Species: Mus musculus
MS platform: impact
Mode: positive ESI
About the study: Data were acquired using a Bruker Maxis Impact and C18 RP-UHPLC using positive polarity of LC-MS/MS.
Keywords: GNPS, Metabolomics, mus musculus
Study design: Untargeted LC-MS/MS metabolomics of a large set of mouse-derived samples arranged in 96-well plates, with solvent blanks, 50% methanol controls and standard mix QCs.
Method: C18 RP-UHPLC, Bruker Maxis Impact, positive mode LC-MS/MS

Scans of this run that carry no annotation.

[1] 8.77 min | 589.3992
large, >20% | 589.399
medium, 5-20% | 101.059, 115.076
small, <5% | 587.369

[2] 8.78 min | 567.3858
large, >20% | 567.387
small, <5% | 115.077, 157.122, 546.372, 546.865

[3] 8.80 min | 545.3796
large, >20% | 545.373
small, <5% | 115.075, 117.091, 157.120, 524.350, 524.851, 525.345, 542.367

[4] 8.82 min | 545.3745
large, >20% | 545.374
small, <5% | 157.122, 524.348, 524.852

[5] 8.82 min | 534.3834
large, >20% | 99.080, 115.074, 157.122, 295.190, 353.234, 371.244, 429.289
medium, 5-20% | 117.090, 158.125, 215.163, 255.160, 296.195, 313.203, 372.250, 411.276, 430.291, 469.322, 487.329, 488.338, 527.363
small, <5% | 81.031, 233.175, 470.327, 485.319, 531.429

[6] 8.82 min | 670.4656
large, >20% | 670.466
small, <5% | 117.090, 175.132, 233.177

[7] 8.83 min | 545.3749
large, >20% | 545.375
small, <5% | 157.123, 524.351, 524.852

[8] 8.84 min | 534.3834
large, >20% | 99.080, 115.075, 157.123, 295.192, 353.234, 371.245, 429.287, 487.334
medium, 5-20% | 81.031, 100.084, 117.091, 158.126, 175.132, 215.164, 255.158, 273.168, 296.196, 313.203, 354.237, 372.248, 411.276, 430.290, 469.318, 488.336, 527.362, 528.361
small, <5% | 470.322

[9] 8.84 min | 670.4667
large, >20% | 670.467
small, <5% | 117.091, 175.134

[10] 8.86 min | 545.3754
large, >20% | 545.375
small, <5% | 157.124, 524.353, 524.853

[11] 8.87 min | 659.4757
large, >20% | 117.091, 175.134, 233.175, 313.201, 331.213, 389.254, 447.299, 505.343, 621.428
medium, 5-20% | 99.080, 115.074, 118.097, 157.104, 157.124, 176.138, 186.125, 255.158, 291.220, 314.208, 332.219, 371.250, 390.256, 429.290, 448.305, 487.325, 506.344, 545.376, 563.385, 564.383, 603.413, 622.427

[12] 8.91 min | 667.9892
large, >20% | 99.078, 117.091, 157.098, 157.119, 175.132, 186.123, 233.176, 313.203, 371.243, 389.258, 429.286, 447.302, 505.342, 506.346, 545.372, 563.387, 621.425, 664.442, 665.415, 666.410
medium, 5-20% | 215.145, 331.215, 448.302, 622.430

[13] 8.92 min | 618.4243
large, >20% | 540.013, 618.423
medium, 5-20% | 393.973, 455.994, 475.997, 477.995, 558.023
small, <5% | 157.123, 248.979, 269.942, 287.950, 289.945, 291.944, 310.993, 311.941, 327.964, 329.963, 331.959, 333.951, 351.965, 353.960, 354.943, 373.969, 391.980, 394.980, 395.972, 411.985, 413.981, 415.975, 416.963, 433.990, 457.987, 541.018, 597.398, 602.032, 615.676

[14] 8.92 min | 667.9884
large, >20% | 115.077, 117.090, 157.105, 175.132, 233.179, 331.218, 389.253, 447.300, 448.301, 487.329, 505.339, 563.386, 621.424, 622.434, 664.437, 665.098, 665.401, 665.742, 666.080, 666.417
medium, 5-20% | 99.079, 255.158, 313.201, 506.339

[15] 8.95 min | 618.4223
large, >20% | 477.994, 540.012, 618.421
medium, 5-20% | 331.957, 393.972, 413.979, 415.978, 455.992, 476.001, 558.024
small, <5% | 101.060, 125.987, 157.122, 269.939, 287.951, 289.949, 290.929, 291.948, 311.948, 329.957, 333.951, 349.969, 351.968, 352.947, 353.955, 371.973, 373.972, 395.966, 416.970, 433.989, 457.984, 479.002, 496.017, 541.016, 602.021, 615.665

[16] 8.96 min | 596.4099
large, >20% | 596.409
small, <5% | 99.081, 157.120, 175.135, 575.384, 593.408

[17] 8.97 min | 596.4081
large, >20% | 596.407
small, <5% | 157.123, 575.387, 575.890, 593.395

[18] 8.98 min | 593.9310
large, >20% | 99.080, 115.072, 117.089, 157.122, 215.164, 371.245, 429.286, 575.385, 575.907, 590.408, 590.722, 590.910, 591.392, 591.714

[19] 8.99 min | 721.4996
large, >20% | 721.498
small, <5% | 115.075, 117.090, 157.122, 175.133, 215.145, 429.291, 717.807, 718.146, 718.486, 718.820, 719.786

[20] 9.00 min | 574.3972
large, >20% | 574.394
small, <5% | 99.080, 115.074, 117.090, 157.120, 371.245, 553.366, 553.868

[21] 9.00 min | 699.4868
large, >20% | 699.486
small, <5% | 117.090, 157.120, 175.134, 233.176, 371.240, 389.250

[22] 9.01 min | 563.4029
large, >20% | 99.080, 157.120, 215.167, 295.189, 353.232, 371.244, 429.286, 487.326
medium, 5-20% | 81.030, 115.074, 117.091, 158.125, 175.133, 233.176, 255.160, 296.190, 313.201, 354.239, 372.250, 411.276, 412.278, 430.292, 469.322, 470.324, 488.335, 527.360, 545.375

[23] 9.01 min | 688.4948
large, >20% | 117.090, 175.133, 233.176
medium, 5-20% | 99.081, 115.075, 118.094, 157.099, 157.124, 186.123, 255.156, 291.216, 313.198, 331.213, 371.250, 389.249, 429.286, 447.298, 487.334, 505.346, 545.369, 563.384, 603.421, 622.427, 679.467, 685.470, 686.465

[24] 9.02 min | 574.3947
large, >20% | 574.394
small, <5% | 157.122, 553.370, 553.874

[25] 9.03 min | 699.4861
large, >20% | 699.485
small, <5% | 117.089, 157.121, 175.133

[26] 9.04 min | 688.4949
large, >20% | 117.090, 175.133, 233.176, 389.255
medium, 5-20% | 81.031, 99.080, 115.076, 157.103, 157.121, 176.136, 186.125, 255.159, 291.220, 313.200, 331.211, 371.245, 372.246, 390.261, 429.285, 447.299, 487.329, 505.340, 545.371, 563.387, 603.415, 621.428, 661.467, 679.466, 680.475
small, <5% | 118.093, 574.403

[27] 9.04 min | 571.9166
large, >20% | 115.075, 157.122, 371.244, 553.368, 553.873
medium, 5-20% | 99.080, 117.090, 177.121, 215.165, 295.189, 353.234, 411.277, 429.283, 487.325, 505.341, 554.379

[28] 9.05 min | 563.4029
large, >20% | 99.080, 115.075, 157.122, 353.232, 371.245, 429.287
medium, 5-20% | 81.031, 117.090, 158.126, 175.131, 215.164, 233.175, 255.159, 295.189, 296.194, 313.201, 372.246, 411.277, 430.291, 469.318, 487.328, 488.331, 527.361, 545.375
small, <5% | 59.050, 354.238, 470.324, 528.366

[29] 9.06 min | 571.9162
large, >20% | 157.122, 215.165, 371.248, 553.371, 553.874
medium, 5-20% | 99.079, 115.074, 158.126, 175.131, 295.188, 411.273, 429.288, 487.327, 505.341, 554.367, 563.387

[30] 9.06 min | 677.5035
large, >20% | 117.090, 157.121, 175.133
medium, 5-20% | 87.046, 99.079, 108.086, 115.075, 118.093, 137.106, 176.135, 233.176, 291.217, 309.228, 349.262
small, <5% | 59.050, 100.082, 117.052, 158.124, 159.137, 166.128, 251.187, 353.239, 407.304, 674.441, 675.436
